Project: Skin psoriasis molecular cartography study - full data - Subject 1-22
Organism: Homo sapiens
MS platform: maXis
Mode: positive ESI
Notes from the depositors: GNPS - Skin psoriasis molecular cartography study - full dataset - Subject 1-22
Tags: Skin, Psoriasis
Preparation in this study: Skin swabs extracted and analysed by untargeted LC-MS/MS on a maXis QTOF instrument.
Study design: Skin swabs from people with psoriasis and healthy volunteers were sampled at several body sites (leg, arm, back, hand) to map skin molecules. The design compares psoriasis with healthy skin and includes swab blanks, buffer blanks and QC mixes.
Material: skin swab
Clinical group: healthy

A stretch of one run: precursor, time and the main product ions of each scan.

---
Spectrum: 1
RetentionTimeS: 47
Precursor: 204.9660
mzs: [118.0619, 143.0683, 145.9293, 146.0600, 169.9708, 170.0580, 176.9697, 188.0684, 189.0246, 189.0700]
intensities: [7, 11, 18, 19, 14, 10, 22, 100, 15, 15]

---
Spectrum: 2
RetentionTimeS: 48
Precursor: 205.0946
mzs: [98.0665, 146.0639, 187.9871, 188.0702, 189.0715, 205.0949]
intensities: [18, 14, 7, 100, 5, 13]

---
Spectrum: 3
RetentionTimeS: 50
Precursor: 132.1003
mzs: [122.0171, 132.1026]
intensities: [6, 100]

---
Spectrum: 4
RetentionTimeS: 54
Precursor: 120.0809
mzs: [102.0454, 120.0824]
intensities: [10, 100]

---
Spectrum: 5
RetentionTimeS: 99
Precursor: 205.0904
mzs: [144.0762, 146.0586, 159.0909, 170.0609, 188.0697, 189.0746]
intensities: [10, 14, 12, 5, 100, 22]

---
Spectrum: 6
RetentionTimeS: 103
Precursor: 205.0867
mzs: [146.0600, 159.0900, 188.0697, 189.0706]
intensities: [16, 5, 100, 16]

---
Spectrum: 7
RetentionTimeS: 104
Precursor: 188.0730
mzs: [97.9906, 118.0649, 144.0804, 146.0598, 146.0728, 169.0867, 169.9685]
intensities: [37, 91, 64, 93, 95, 100, 73]

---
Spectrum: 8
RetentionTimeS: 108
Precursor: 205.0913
mzs: [146.0605, 188.0696, 189.0720]
intensities: [16, 100, 6]

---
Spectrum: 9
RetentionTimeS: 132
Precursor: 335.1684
mzs: [185.0642, 191.0185, 219.1403, 234.9316, 235.1771, 239.0180, 275.1161, 308.0385, 316.1096, 335.1685]
intensities: [4, 7, 8, 8, 6, 6, 7, 6, 3, 100]

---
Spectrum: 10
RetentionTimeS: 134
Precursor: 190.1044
mzs: [129.0393, 144.1019, 145.1005, 155.1050, 158.0082, 168.2103, 169.0553, 172.0947, 172.1100, 174.0225, 190.1077]
intensities: [17, 100, 10, 11, 11, 8, 11, 9, 16, 5, 45]

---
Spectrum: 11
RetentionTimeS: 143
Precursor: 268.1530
mzs: [98.0996, 103.0588, 145.0603, 167.0491, 167.0751, 178.8252, 199.0270, 204.1368, 208.0931, 223.0907, 229.2157, 232.1337, 241.0266, 249.2526, 266.1671, 268.1543]
intensities: [4, 3, 16, 7, 7, 1, 5, 3, 5, 5, 8, 6, 4, 4, 6, 100]

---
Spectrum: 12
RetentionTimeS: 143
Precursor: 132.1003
mzs: [86.0957, 87.1042, 88.0160, 132.1034]
intensities: [22, 28, 27, 100]

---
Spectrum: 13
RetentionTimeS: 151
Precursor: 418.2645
mzs: [101.0610, 133.0869, 195.1236, 207.1297, 239.1528, 246.0786, 298.9709, 318.9746, 401.2434, 402.2319, 418.2610]
intensities: [14, 27, 7, 7, 5, 11, 8, 9, 100, 7, 6]

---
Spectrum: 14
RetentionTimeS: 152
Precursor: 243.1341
mzs: [109.0992, 129.0617, 132.0036, 132.1032, 132.1553, 153.0950, 197.1277, 225.1319, 243.1302]
intensities: [9, 7, 8, 14, 2, 10, 40, 5, 100]

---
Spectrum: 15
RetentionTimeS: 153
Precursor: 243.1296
mzs: [86.0971, 113.0722, 132.1020, 174.9691, 197.1269, 198.1343, 226.1160, 243.1318]
intensities: [10, 9, 16, 5, 48, 11, 4, 100]

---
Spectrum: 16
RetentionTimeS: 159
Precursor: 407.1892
mzs: [124.0344, 213.0082, 229.1442, 265.1443, 299.1836, 306.9810, 318.0638, 349.1802, 351.1971, 364.0776, 367.8830, 407.1890]
intensities: [1, 3, 3, 4, 3, 4, 2, 17, 2, 4, 2, 100]

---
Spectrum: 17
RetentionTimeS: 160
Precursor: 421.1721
mzs: [115.9575, 167.0699, 183.0687, 219.0184, 249.1148, 303.1090, 303.1429, 339.1875, 363.1650, 378.0477, 406.7333, 421.1673]
intensities: [8, 6, 10, 8, 6, 5, 5, 3, 28, 5, 4, 100]

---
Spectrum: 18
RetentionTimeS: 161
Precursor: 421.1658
mzs: [191.0718, 193.0795, 227.7735, 231.1219, 268.0753, 305.1588, 318.0111, 362.1824, 363.1547, 364.1680, 369.1858, 385.0492, 402.2413, 419.1651, 421.1662]
intensities: [9, 5, 2, 13, 7, 6, 5, 6, 2, 4, 8, 8, 4, 5, 100]

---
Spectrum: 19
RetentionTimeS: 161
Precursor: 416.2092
mzs: [103.0436, 103.0729, 124.0465, 133.0467, 133.0833, 147.0615, 191.0373, 191.0828, 195.1369, 197.0850, 219.1247, 235.1178, 239.1485, 255.1383, 266.1563, 279.1433, 312.9501, 313.1829, 323.1711, 355.1736, 357.9743, 399.1863, 416.2079]
intensities: [30, 19, 13, 22, 20, 18, 19, 20, 19, 17, 20, 35, 17, 4, 19, 17, 15, 19, 20, 12, 11, 100, 39]

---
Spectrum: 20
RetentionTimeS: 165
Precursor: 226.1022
mzs: [100.0421, 113.0198, 167.0664, 186.9656, 207.1299, 209.1563, 226.1055]
intensities: [18, 23, 14, 12, 23, 8, 100]

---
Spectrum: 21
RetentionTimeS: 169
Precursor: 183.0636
mzs: [95.0502, 97.9669, 111.0649, 113.9622, 123.0217, 123.0421, 155.0679, 156.1051, 157.0618, 159.9664, 183.0628]
intensities: [23, 6, 12, 8, 12, 24, 16, 9, 6, 11, 100]

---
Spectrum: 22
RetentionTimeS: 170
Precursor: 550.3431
mzs: [89.0582, 101.0645, 107.0683, 113.9631, 133.0845, 134.9740, 177.0469, 177.1146, 195.1192, 220.0378, 245.9798, 283.0358, 283.3373, 300.0904, 303.0732, 321.9201, 375.1365, 409.0313, 411.9800, 420.9949, 435.1356, 452.0760, 480.0429, 481.2588, 482.2833, 504.2208, 533.3089, 534.3241, 535.3223, 548.3866, 550.3488]
intensities: [8, 10, 8, 7, 9, 6, 7, 17, 14, 4, 13, 8, 12, 8, 6, 6, 10, 4, 6, 8, 6, 6, 4, 7, 5, 5, 100, 13, 8, 6, 59]

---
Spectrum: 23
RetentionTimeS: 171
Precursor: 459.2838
mzs: [89.0583, 133.0847, 177.1131, 189.0876, 215.1340, 222.1421, 235.0257, 239.1452, 265.1577, 279.1116, 283.1701, 308.1097, 309.1852, 353.8885, 415.2480, 416.2518, 459.2804]
intensities: [15, 60, 41, 15, 12, 16, 10, 15, 16, 5, 17, 9, 13, 5, 18, 14, 100]

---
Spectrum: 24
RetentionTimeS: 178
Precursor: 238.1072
mzs: [95.0838, 120.0770, 125.0293, 166.0911, 192.1016, 193.1051]
intensities: [6, 81, 11, 39, 100, 27]

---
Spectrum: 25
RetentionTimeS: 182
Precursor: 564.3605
mzs: [87.0434, 133.0852, 166.0894, 193.8674, 197.0738, 221.0807, 221.1322, 235.0226, 256.0485, 267.8036, 283.1661, 305.0082, 309.1860, 323.0687, 343.1931, 387.1580, 463.1280, 505.1463, 546.1940, 547.3154, 547.3712, 548.3234, 549.2010, 561.2881, 564.3642]
intensities: [21, 6, 22, 4, 8, 14, 14, 25, 17, 8, 16, 24, 14, 9, 17, 11, 10, 9, 12, 67, 11, 17, 11, 17, 100]

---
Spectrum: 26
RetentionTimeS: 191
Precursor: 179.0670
mzs: [120.0915, 137.0219, 147.0494, 161.0585, 161.9675, 179.0687]
intensities: [13, 7, 8, 9, 6, 100]

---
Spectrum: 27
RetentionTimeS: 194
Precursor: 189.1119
mzs: [85.0697, 97.0990, 107.0837, 113.0986, 125.0942, 142.1538, 153.0941, 166.9783, 171.1004, 189.1091]
intensities: [9, 12, 11, 9, 19, 5, 4, 6, 30, 100]

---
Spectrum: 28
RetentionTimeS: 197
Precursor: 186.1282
mzs: [143.9676, 145.1039, 146.9619, 159.0057, 163.1114, 167.1036, 168.0233, 180.0131, 181.1251, 182.1173, 182.1996, 186.1290]
intensities: [10, 10, 14, 12, 100, 14, 12, 11, 31, 8, 4, 74]

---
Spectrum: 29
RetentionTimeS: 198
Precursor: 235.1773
mzs: [86.0984, 175.0742, 203.0667, 213.9223, 217.1077, 229.9982, 231.9750, 235.1786]
intensities: [15, 3, 3, 3, 4, 2, 3, 100]

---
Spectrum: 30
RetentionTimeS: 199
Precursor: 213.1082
mzs: [125.0573, 144.0014, 148.0875, 166.1173, 213.1078]
intensities: [12, 8, 13, 10, 100]

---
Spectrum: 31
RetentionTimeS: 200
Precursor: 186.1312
mzs: [99.0608, 127.0905, 128.0961, 142.1274, 145.1040, 163.1135, 164.1249, 169.0806, 181.1253, 186.1336]
intensities: [6, 11, 7, 9, 18, 100, 12, 8, 51, 50]

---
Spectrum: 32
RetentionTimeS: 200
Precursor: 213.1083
mzs: [143.9991, 191.8494, 213.1088]
intensities: [12, 3, 100]

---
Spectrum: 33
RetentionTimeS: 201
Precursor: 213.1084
mzs: [179.1033, 195.0698, 195.0989, 213.1078]
intensities: [10, 10, 6, 100]

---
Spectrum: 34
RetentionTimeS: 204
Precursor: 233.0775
mzs: [86.0641, 86.0970, 106.0311, 169.0851, 181.0526, 184.0823, 201.0538, 205.0774, 209.9762, 210.9592, 233.0775]
intensities: [8, 3, 7, 6, 6, 7, 8, 8, 7, 8, 100]

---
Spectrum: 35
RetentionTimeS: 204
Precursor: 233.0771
mzs: [86.0965, 121.0655, 163.0000, 169.0275, 190.1713, 191.0906, 192.9408, 196.9910, 233.0792]
intensities: [3, 5, 3, 4, 4, 6, 6, 6, 100]

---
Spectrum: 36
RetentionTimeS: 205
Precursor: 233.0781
mzs: [86.0978, 186.0438, 204.0229, 230.0236, 233.0786]
intensities: [15, 9, 6, 2, 100]

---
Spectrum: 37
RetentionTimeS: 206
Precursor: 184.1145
mzs: [95.0167, 97.9708, 99.1126, 117.9749, 137.0636, 143.9975, 148.9786, 152.0114, 153.0031, 155.0667, 155.1065, 155.9753, 161.0981, 162.1000, 166.0854, 167.1074, 170.0567, 177.9737, 179.1085, 184.1138]
intensities: [25, 17, 10, 6, 11, 11, 8, 14, 3, 9, 13, 11, 73, 5, 16, 15, 8, 8, 29, 100]

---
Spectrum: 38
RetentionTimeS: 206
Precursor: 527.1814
mzs: [153.0528, 170.0608, 181.0487, 185.0807, 199.0661, 200.0672, 216.1310, 238.8955, 288.1098, 292.9683, 300.1971, 325.0947, 343.0328, 343.0992, 345.1057, 410.9990, 454.9052]
intensities: [8, 5, 100, 55, 9, 7, 5, 6, 6, 6, 4, 7, 5, 14, 6, 7, 5]

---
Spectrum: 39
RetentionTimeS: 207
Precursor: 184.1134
mzs: [95.0283, 97.9642, 98.9682, 121.1088, 125.0316, 140.9919, 155.9762, 157.1436, 161.0996, 161.9969, 162.1042, 178.9663, 178.9862, 179.9588, 180.1147, 184.1150]
intensities: [9, 2, 7, 9, 6, 8, 5, 6, 34, 8, 8, 6, 7, 5, 5, 100]

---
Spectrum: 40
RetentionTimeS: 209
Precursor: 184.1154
mzs: [77.0090, 98.0522, 113.9626, 115.0602, 115.9791, 125.0292, 132.9774, 159.9677, 161.0968, 162.0998, 163.1127, 167.0701, 177.9732, 179.1061, 184.1134]
intensities: [13, 15, 19, 21, 16, 7, 20, 27, 84, 14, 18, 7, 12, 22, 100]
